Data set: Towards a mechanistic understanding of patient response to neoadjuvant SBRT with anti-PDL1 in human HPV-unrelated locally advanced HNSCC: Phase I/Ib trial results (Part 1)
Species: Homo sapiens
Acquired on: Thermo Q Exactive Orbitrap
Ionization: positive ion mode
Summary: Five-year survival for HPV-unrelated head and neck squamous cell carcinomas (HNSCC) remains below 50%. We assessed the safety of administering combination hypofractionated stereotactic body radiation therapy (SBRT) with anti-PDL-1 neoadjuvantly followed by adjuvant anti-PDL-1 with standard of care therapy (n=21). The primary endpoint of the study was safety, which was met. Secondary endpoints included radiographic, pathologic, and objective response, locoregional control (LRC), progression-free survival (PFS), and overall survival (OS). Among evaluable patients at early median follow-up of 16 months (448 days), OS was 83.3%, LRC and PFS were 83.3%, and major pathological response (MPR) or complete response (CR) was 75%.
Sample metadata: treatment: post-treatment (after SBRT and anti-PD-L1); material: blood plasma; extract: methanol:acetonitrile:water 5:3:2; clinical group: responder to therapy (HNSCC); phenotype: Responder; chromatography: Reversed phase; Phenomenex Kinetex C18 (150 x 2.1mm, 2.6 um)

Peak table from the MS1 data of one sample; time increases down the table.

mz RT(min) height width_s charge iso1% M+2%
255.232 0.83 1.2e5 65 - - -
154.086 0.83 1.2e5 67 - - -
141.007 0.83 9.6e4 6 - - -
224.067 0.83 7.9e4 15 - - -
617.040 0.83 6.5e4 8 - - -
169.097 0.83 5.5e4 8 - - -
127.059 0.83 4.8e4 3 - - -
138.066 0.83 4.5e4 3 - - -
101.035 0.83 4.3e4 7 - - -
227.164 0.83 4.0e4 14 - - -
161.044 0.84 9.5e4 6 - - -
101.024 0.84 9.2e4 4 - - -
411.024 0.84 7.5e4 6 - - -
113.024 0.84 5.2e4 40 - - -
128.034 0.84 4.4e4 3 - - -
153.018 0.84 4.4e4 4 - - -
859.971 0.84 4.1e4 4 - - -
235.092 0.84 3.2e5 9 - - -
599.057 0.84 1.7e5 7 1 40 -
208.365 0.84 1.3e5 3 - - -
115.003 0.84 1.3e5 4 - - -
216.794 0.84 7.5e4 5 - - -
100.051 0.84 7.4e4 53 - - -
241.216 0.84 6.4e4 61 - - -
194.544 0.84 5.9e4 2 - - -
126.092 0.84 5.1e4 2 - - -
151.112 0.84 4.8e4 57 - - -
165.091 0.84 4.5e4 6 - - -
233.138 0.84 4.4e4 19 - - -
112.087 0.84 4.2e4 3 - - -
268.978 0.84 4.1e4 13 - - -
189.087 0.84 4.1e4 7 - - -
595.116 0.84 3.9e4 3 - - -
188.055 0.85 3.5e5 5 - - -
408.046 0.85 3.5e5 7 - - -
180.029 0.85 3.3e5 5 - - -
786.141 0.85 3.2e5 4 - - -
171.029 0.85 3.2e5 5 - - -
308.522 0.85 3.0e5 5 2 37 -
216.050 0.85 2.4e5 4 - - -
198.040 0.85 2.0e5 3 - - -
631.006 0.85 2.0e5 7 - - -
373.097 0.85 1.8e5 21 - - -
232.988 0.85 1.6e5 6 - - -
404.034 0.85 1.6e5 4 2 47 -
207.050 0.85 1.6e5 5 - - -
464.131 0.85 1.3e5 21 - - -
441.978 0.85 1.3e5 6 - - -
807.061 0.85 1.3e5 5 - - -
227.200 0.85 1.2e5 10 - - -
87.045 0.85 1.1e5 61 - - -
298.082 0.85 1.1e5 9 - - -
165.039 0.85 9.4e4 4 - - -
651.981 0.85 9.1e4 6 - - -
703.213 0.85 8.4e4 10 - - -
385.061 0.85 8.1e4 5 - - -
225.043 0.85 8.1e4 19 - - -
160.060 0.85 8.0e4 5 - - -
166.058 0.85 7.5e4 7 - - -
391.108 0.85 7.3e4 5 - - -
601.046 0.85 6.8e4 8 - - -
356.069 0.85 6.7e4 14 - - -
181.122 0.85 6.7e4 17 - - -
299.258 0.85 6.2e4 5 - - -
109.065 0.85 5.8e4 2 - - -
197.153 0.85 5.5e4 26 - - -
213.149 0.85 5.5e4 3 - - -
613.163 0.85 4.8e4 3 - - -
121.065 0.85 4.7e4 9 - - -
221.117 0.85 4.6e4 6 - - -
183.065 0.85 4.3e4 8 - - -
150.091 0.85 3.9e4 12 - - -
167.081 0.85 3.7e4 5 - - -
212.509 0.85 1.4e5 8 2 34 -
124.051 0.85 9.7e4 58 - - -
137.065 0.85 8.1e4 48 - - -
137.079 0.85 7.7e4 7 - - -
169.122 0.85 7.5e4 62 - - -
536.165 0.85 7.2e4 9 - - -
141.055 0.85 6.0e4 57 - - -
185.117 0.85 5.7e4 64 - - -
166.050 0.85 5.5e4 32 - - -
84.021 0.85 5.2e4 5 - - -
112.051 0.85 5.2e4 36 - - -
185.154 0.85 5.1e4 7 - - -
170.045 0.85 4.8e4 3 - - -
594.158 0.85 4.5e4 12 - - -
209.154 0.85 4.3e4 3 - - -
85.040 0.85 4.2e4 50 - - -
223.169 0.85 4.0e4 3 - - -
190.107 0.85 3.6e4 3 - - -
91.055 0.85 3.2e4 3 - - -
211.777 0.86 1.6e5 3 - - -
213.260 0.86 8.7e4 3 - - -
191.540 0.86 5.5e4 2 - - -
128.201 0.86 4.8e4 2 - - -
129.843 0.86 4.8e4 2 - - -
616.038 0.86 2.0e5 7 - - -
594.114 0.86 1.8e5 5 - - -
231.993 0.86 1.3e5 6 - - -
119.049 0.86 1.2e5 6 - - -
299.061 0.86 1.2e5 19 - - -
436.984 0.86 1.0e5 8 - - -
538.036 0.86 7.3e4 9 - - -
787.143 0.86 7.1e4 5 - - -
216.791 0.86 6.3e4 4 - - -
97.065 0.86 5.0e4 15 - - -
235.133 0.86 4.9e4 62 - - -
407.030 0.87 3.0e5 7 1 34 -
410.022 0.87 3.0e5 7 - - -
324.129 0.87 2.6e5 8 - - -
224.063 0.87 2.1e5 67 - - -
433.978 0.87 1.6e5 4 - - -
225.060 0.87 1.5e5 64 - - -
232.521 0.87 1.4e5 7 - - -
109.102 0.87 1.2e5 69 - - -
442.976 0.87 1.1e5 5 - - -
305.967 0.87 1.0e5 11 - - -
390.111 0.87 9.5e4 66 - - -
481.157 0.87 7.4e4 15 - - -
469.999 0.87 7.2e4 7 - - -
280.162 0.87 7.1e4 9 - - -
451.988 0.87 6.7e4 6 - - -
201.076 0.87 6.0e4 47 - - -
447.117 0.87 5.3e4 13 - - -
391.284 0.87 5.2e4 9 - - -
124.059 0.87 5.2e4 11 - - -
171.076 0.87 4.8e4 12 - - -
612.162 0.87 4.5e4 28 - - -
133.050 0.87 4.5e4 12 - - -
440.981 0.87 2.8e5 7 - - -
99.056 0.87 1.7e5 60 - - -
328.983 0.87 1.1e5 8 - - -
704.211 0.87 7.5e4 8 - - -
131.070 0.87 5.6e4 38 - - -
162.058 0.87 5.3e4 13 - - -
134.045 0.87 4.5e4 6 - - -
200.092 0.87 4.4e4 60 - - -
632.009 0.87 4.0e4 6 - - -
168.077 0.88 8.1e4 43 - - -
189.005 0.88 7.3e4 9 - - -
212.091 0.88 5.0e4 5 - - -
539.146 0.88 4.7e4 4 - - -
460.962 0.88 4.2e4 8 - - -
269.247 0.88 3.5e4 4 - - -
374.108 0.88 6.7e4 6 - - -
115.051 0.88 5.1e4 51 - - -
95.050 0.88 3.6e4 4 - - -
101.035 0.89 4.0e4 49 - - -
99.045 0.90 2.6e5 67 - - -
81.071 0.90 6.6e4 66 - - -
795.849 0.90 5.5e4 3 - - -
424.011 0.90 5.0e4 7 - - -
133.098 0.90 3.8e4 6 - - -
211.169 0.90 3.6e4 50 - - -
177.087 0.90 1.4e5 16 - - -
128.042 0.90 1.1e5 52 - - -
204.019 0.90 7.3e4 7 - - -
184.097 0.90 5.4e4 64 - - -
165.091 0.90 3.0e4 5 - - -
166.026 0.91 1.2e5 6 - - -
428.978 0.91 1.1e5 6 - - -
557.173 0.91 7.1e4 10 - - -
188.128 0.91 4.6e4 10 - - -
155.082 0.91 4.2e4 4 - - -
138.091 0.91 4.2e4 50 - - -
673.850 0.91 4.1e4 3 - - -
179.091 0.91 3.8e4 4 - - -
297.242 0.91 3.0e4 2 - - -
202.107 0.91 4.2e4 35 - - -
140.034 0.91 4.0e4 5 - - -
687.865 0.92 4.5e4 6 - - -
406.138 0.92 4.1e4 5 - - -
182.092 0.92 3.6e4 2 - - -
684.202 0.92 3.3e4 7 - - -
214.107 0.92 2.6e4 2 - - -
154.518 0.93 7.6e4 6 - - -
103.039 0.94 2.0e5 54 - - -
177.534 0.94 4.2e4 6 - - -
140.082 0.94 3.2e4 3 - - -
147.056 0.95 2.4e5 68 - - -
157.021 0.95 2.0e5 6 - - -
129.046 0.95 1.9e5 55 - - -
168.102 0.95 4.5e4 36 - - -
243.986 0.95 3.7e4 7 - - -
113.096 0.95 3.2e4 4 - - -
80.025 0.95 3.0e4 5 - - -
287.980 0.96 3.5e5 10 - - -
423.008 0.96 3.0e5 12 - - -
429.025 0.96 1.8e5 7 - - -
262.998 0.96 1.7e5 8 - - -
272.007 0.96 1.6e5 9 - - -
434.169 0.96 1.3e5 34 - - -
699.865 0.96 1.2e5 6 - - -
276.987 0.96 1.1e5 10 - - -
235.003 0.96 9.3e4 11 - - -
281.008 0.96 9.0e4 6 - - -
252.972 0.96 8.9e4 16 - - -
127.075 0.96 8.0e4 5 - - -
145.513 0.96 7.1e4 11 - - -
583.208 0.96 6.5e4 7 - - -
289.980 0.96 6.2e4 9 - - -
195.138 0.96 5.9e4 47 - - -
256.030 0.96 5.8e4 7 - - -
261.009 0.96 5.5e4 6 - - -
168.123 0.96 5.4e4 55 - - -
727.835 0.96 5.0e4 12 - - -
332.978 0.96 5.0e4 13 - - -
332.206 0.96 4.6e4 25 - - -
329.006 0.96 4.4e4 10 - - -
138.066 0.96 4.3e4 38 - - -
97.040 0.96 4.1e4 48 - - -
213.148 0.96 3.6e4 6 - - -
594.158 0.96 2.9e4 4 - - -
520.139 0.96 2.8e4 4 - - -
318.013 0.97 3.6e4 7 - - -
121.040 0.97 3.5e4 3 - - -
828.785 0.98 1.7e5 10 - - -
168.013 0.98 3.4e4 3 - - -
89.072 0.98 2.8e4 3 - - -
133.050 0.99 3.8e4 44 - - -
262.038 0.99 3.6e4 1 - - -
198.097 0.99 3.4e4 3 - - -
218.139 1.00 1.6e5 7 - - -
315.080 1.00 1.4e5 12 - - -
281.922 1.00 5.5e4 14 - - -
313.034 1.00 5.3e4 10 - - -
307.024 1.00 5.3e4 10 - - -
226.084 1.00 5.1e4 7 - - -
75.101 1.00 4.1e4 29 - - -
97.065 1.00 4.0e4 6 - - -
171.065 1.00 3.7e4 4 - - -
109.076 1.00 3.4e4 8 - - -
113.096 1.00 2.6e4 4 - - -
88.113 1.01 2.9e4 4 - - -
73.533 1.03 3.8e4 28 - - -
184.060 1.03 9.4e4 14 - - -
672.830 1.03 6.8e4 13 - - -
131.082 1.03 6.1e4 40 - - -
98.072 1.03 6.0e4 61 - - -
335.977 1.03 5.3e4 16 - - -
196.154 1.03 5.1e4 37 - - -
94.066 1.03 3.7e4 5 - - -
116.053 1.04 6.1e4 64 - - -
102.014 1.04 5.2e4 30 - - -
111.092 1.04 4.9e4 44 - - -
87.056 1.04 4.2e4 40 - - -
128.082 1.04 3.4e4 24 - - -
684.202 1.04 3.4e4 4 - - -
829.788 1.04 3.2e4 5 - - -
113.108 1.04 2.9e4 4 - - -
150.055 1.04 2.8e4 3 - - -
127.075 1.05 7.5e4 3 - - -
269.247 1.05 3.1e4 3 - - -
120.024 1.06 2.2e5 40 - - -
153.998 1.06 6.8e4 19 - - -
509.189 1.06 6.4e4 19 - - -
173.030 1.06 4.9e4 40 - - -
584.205 1.06 4.7e4 27 - - -
174.953 1.06 4.3e4 38 - - -
435.170 1.06 3.9e4 10 - - -
112.067 1.06 3.8e4 45 - - -
209.154 1.06 3.8e4 53 - - -
159.065 1.06 3.7e4 44 - - -
187.133 1.06 3.6e4 45 - - -
182.093 1.06 3.4e4 5 - - -
110.072 1.06 3.4e4 20 - - -
179.092 1.06 3.3e4 16 - - -
143.040 1.07 3.0e5 30 - - -
346.009 1.07 2.7e5 44 1 11 -
779.855 1.07 1.8e5 10 1 27 -
131.974 1.07 1.5e5 43 - - -
123.041 1.07 1.5e5 30 - - -
172.956 1.07 1.3e5 30 - - -
145.035 1.07 1.1e5 39 - - -
229.032 1.07 1.1e5 7 - - -
171.034 1.07 1.0e5 31 - - -
224.076 1.07 1.0e5 8 - - -
172.977 1.07 8.0e4 43 - - -
656.226 1.07 7.8e4 29 - - -
207.050 1.07 6.3e4 6 - - -
167.999 1.07 6.0e4 41 - - -
178.991 1.07 5.3e4 43 - - -
264.180 1.07 5.1e4 48 - - -
185.023 1.07 5.0e4 40 - - -
122.072 1.07 4.7e4 65 - - -
208.039 1.07 4.6e4 41 - - -
447.117 1.07 4.1e4 20 - - -
225.185 1.07 3.5e4 19 - - -
190.107 1.07 3.5e4 9 - - -
202.029 1.07 3.4e4 17 - - -
140.034 1.07 3.3e4 7 - - -
520.139 1.07 3.2e4 4 - - -
201.037 1.07 3.0e4 3 - - -
210.112 1.07 3.0e4 3 - - -
204.123 1.07 2.9e4 2 - - -
162.007 1.07 2.6e4 3 - - -
148.018 1.07 2.3e5 39 - - -
140.071 1.07 8.8e4 33 - - -
324.217 1.07 8.5e4 26 - - -
221.117 1.07 3.7e4 19 - - -
198.992 1.07 3.7e4 46 - - -
148.088 1.07 3.7e4 49 - - -
182.058 1.07 3.5e4 9 - - -
115.070 1.07 3.3e4 23 - - -
146.060 1.07 3.2e4 5 - - -
141.983 1.07 3.2e4 4 - - -
243.986 1.07 3.0e4 4 - - -
165.091 1.07 2.8e4 4 - - -
111.969 1.07 2.7e4 5 - - -
122.547 1.08 1.3e5 19 - - -
150.091 1.08 3.1e4 21 - - -
244.154 1.09 8.9e4 12 - - -
161.044 1.09 5.1e4 11 - - -
189.039 1.09 5.1e4 9 - - -
152.995 1.09 2.9e4 8 - - -
115.087 1.10 3.2e4 10 - - -
297.242 1.10 2.6e4 3 - - -
127.075 1.10 7.2e4 2 - - -
88.113 1.10 2.7e4 3 - - -
100.012 1.11 3.8e4 9 - - -
110.009 1.11 3.3e4 37 - - -
113.108 1.11 2.5e4 5 - - -
165.055 1.11 2.5e4 3 - - -
70.030 1.12 4.1e4 11 - - -
213.148 1.12 3.8e4 40 - - -
151.035 1.12 2.3e5 41 1 11 16
126.972 1.12 6.9e4 41 - - -
657.226 1.12 5.1e4 27 - - -
84.960 1.12 4.7e4 39 - - -
322.077 1.12 3.9e4 5 - - -
141.051 1.12 3.7e4 4 - - -
124.059 1.12 3.5e4 19 - - -
342.015 1.12 3.4e4 23 - - -
116.002 1.12 3.3e4 6 - - -
186.112 1.12 3.1e4 8 - - -
141.983 1.12 2.9e4 3 - - -
113.096 1.13 2.9e4 4 - - -
85.077 1.14 1.8e5 46 - - -
81.034 1.14 3.7e4 39 - - -
106.050 1.14 3.1e4 3 - - -
118.032 1.14 2.6e4 5 - - -
167.047 1.14 2.9e4 3 - - -
215.164 1.14 2.5e4 4 - - -
98.513 1.15 3.0e5 43 - - -
82.538 1.15 1.5e5 41 - - -
126.103 1.16 5.3e4 37 - - -
94.546 1.16 4.7e4 35 - - -
130.008 1.17 2.2e5 40 - - -
176.013 1.17 1.3e5 41 - - -
99.513 1.17 7.2e4 41 - - -
297.242 1.17 2.9e4 5 - - -
125.108 1.17 2.8e4 2 - - -
198.112 1.17 2.6e4 3 - - -
121.084 1.17 1.6e5 22 - - -
200.972 1.17 1.6e5 44 - - -
508.188 1.17 1.2e5 32 - - -
185.983 1.17 5.6e4 30 - - -
115.964 1.17 5.1e4 47 - - -
149.940 1.17 4.1e4 37 - - -
155.081 1.17 4.0e4 47 - - -
381.986 1.17 3.9e4 24 - - -
144.138 1.17 3.6e4 36 - - -
159.102 1.17 3.4e4 14 - - -
350.029 1.17 3.3e4 5 - - -
182.058 1.17 3.3e4 29 - - -
172.206 1.17 3.1e4 12 - - -
171.076 1.17 2.9e4 5 - - -
233.138 1.18 3.4e4 11 - - -
347.012 1.18 3.2e4 11 - - -
204.123 1.18 3.0e4 6 - - -
111.064 1.18 2.4e4 3 - - -
667.176 1.19 3.3e4 4 - - -
182.093 1.19 3.0e4 21 - - -
374.098 1.19 3.3e4 6 - - -
120.066 1.19 3.2e4 18 - - -
193.122 1.19 2.7e4 4 - - -
131.049 1.20 4.2e4 22 - - -
435.170 1.20 4.1e4 27 - - -
684.202 1.20 4.0e4 13 - - -
214.092 1.20 3.6e4 3 - - -
135.117 1.20 3.5e4 33 - - -
121.065 1.20 2.7e4 3 - - -
269.247 1.20 2.6e4 4 - - -
520.139 1.20 3.3e4 4 - - -
187.071 1.20 2.9e4 7 - - -
337.075 1.21 3.3e4 26 - - -
105.111 1.22 9.4e4 14 - - -
240.180 1.22 5.1e4 45 - - -
133.563 1.22 5.0e4 18 - - -
174.034 1.22 4.6e4 37 - - -
193.065 1.22 4.2e4 17 - - -
180.990 1.22 4.1e4 27 - - -
130.123 1.22 3.8e4 29 - - -
152.995 1.22 2.8e4 4 - - -
253.216 1.22 2.6e4 5 - - -
80.025 1.22 2.7e4 10 - - -
91.028 1.24 4.4e4 25 - - -
88.113 1.24 2.6e4 4 - - -
230.990 1.24 2.4e4 3 - - -
